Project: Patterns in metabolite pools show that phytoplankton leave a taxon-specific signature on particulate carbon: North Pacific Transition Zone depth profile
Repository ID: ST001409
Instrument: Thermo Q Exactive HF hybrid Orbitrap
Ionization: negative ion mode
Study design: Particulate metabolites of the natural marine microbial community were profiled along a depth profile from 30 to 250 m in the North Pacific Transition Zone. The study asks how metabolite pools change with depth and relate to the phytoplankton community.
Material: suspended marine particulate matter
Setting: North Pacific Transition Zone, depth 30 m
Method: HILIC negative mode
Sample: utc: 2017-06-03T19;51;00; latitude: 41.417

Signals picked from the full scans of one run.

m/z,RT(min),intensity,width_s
171.066,5.56,1.0e5,19
107.035,5.57,5.3e5,5
109.040,5.57,5.2e5,4
91.029,5.57,3.4e5,9
145.051,5.57,2.4e5,10
61.009,5.57,1.9e5,29
92.024,5.57,1.9e5,12
92.049,5.57,1.3e5,12
132.056,5.59,3.0e5,8
123.055,5.59,2.2e5,28
173.010,5.60,2.3e5,16
127.896,5.62,1.3e5,11
174.003,5.63,1.7e5,14
79.956,5.63,1.7e5,57
158.911,5.63,1.6e5,95
383.096,5.63,1.2e5,12
112.998,5.63,1.1e5,5
157.991,5.65,1.3e5,8
82.029,5.66,1.8e5,8
100.039,5.66,1.4e5,32
98.024,5.66,1.2e5,20
80.011,5.66,1.2e5,10
178.081,5.69,1.8e5,22
160.911,5.71,1.5e5,52
437.803,5.71,1.0e5,10
135.097,5.72,2.1e5,22
256.237,5.75,2.0e5,90
244.066,5.75,1.1e5,16
292.802,5.75,1.0e5,5
127.897,5.77,1.4e5,14
137.940,5.77,1.4e5,36
293.176,5.77,1.3e5,8
284.268,5.78,1.6e5,65
129.091,5.78,1.6e5,16
78.918,5.78,1.0e5,14
180.094,5.80,4.1e5,26
258.146,5.80,2.2e5,134
157.015,5.80,1.6e5,27
126.904,5.80,1.1e5,8
111.019,5.81,6.2e5,27
61.006,5.81,1.3e5,15
560.877,5.83,2.5e5,41
110.024,5.83,1.5e5,26
141.030,5.84,1.7e5,9
182.058,5.86,3.3e5,20
166.017,5.86,1.7e5,31
226.054,5.86,1.1e5,37
348.870,5.87,1.8e5,37
408.142,5.87,1.4e5,15
279.039,5.87,1.1e5,7
193.066,5.90,1.6e5,31
390.176,5.90,1.5e5,17
60.957,5.92,2.8e5,9
306.058,5.92,2.3e5,18
302.034,5.92,8.3e4,8
165.075,5.95,3.2e5,19
244.131,5.95,1.7e5,37
61.009,5.96,1.8e5,22
147.044,5.96,1.4e5,11
112.985,5.98,1.6e5,37
79.956,5.98,1.3e5,11
98.024,5.98,1.1e5,12
155.035,5.98,7.6e4,6
173.045,5.99,1.0e5,14
61.003,6.01,4.2e5,10
238.109,6.03,2.0e5,97
145.051,6.04,3.9e5,5
132.056,6.04,3.6e5,12
91.029,6.04,3.4e5,5
82.029,6.04,1.9e5,12
148.051,6.04,1.9e5,8
157.050,6.04,1.2e5,17
120.056,6.04,1.1e5,6
302.036,6.04,1.0e5,9
127.896,6.06,1.3e5,18
341.136,6.06,9.3e4,9
100.039,6.07,1.2e5,19
187.061,6.07,9.1e4,7
251.079,6.09,2.9e5,27
61.017,6.10,4.5e5,6
227.202,6.10,1.5e5,50
80.011,6.10,1.2e5,15
72.992,6.12,2.0e5,149
206.047,6.12,1.8e5,33
213.073,6.15,1.4e5,51
102.055,6.15,1.4e5,5
61.027,6.16,4.0e5,15
348.870,6.16,1.7e5,12
196.866,6.16,7.9e4,6
61.006,6.21,1.9e5,14
138.019,6.22,1.3e5,21
91.039,6.24,1.3e5,33
98.024,6.24,1.0e5,10
61.017,6.25,6.2e5,8
60.957,6.25,3.7e5,7
60.975,6.25,1.9e5,25
80.011,6.27,1.1e5,6
76.969,6.28,1.7e5,63
154.087,6.30,1.6e5,79
102.055,6.30,1.1e5,12
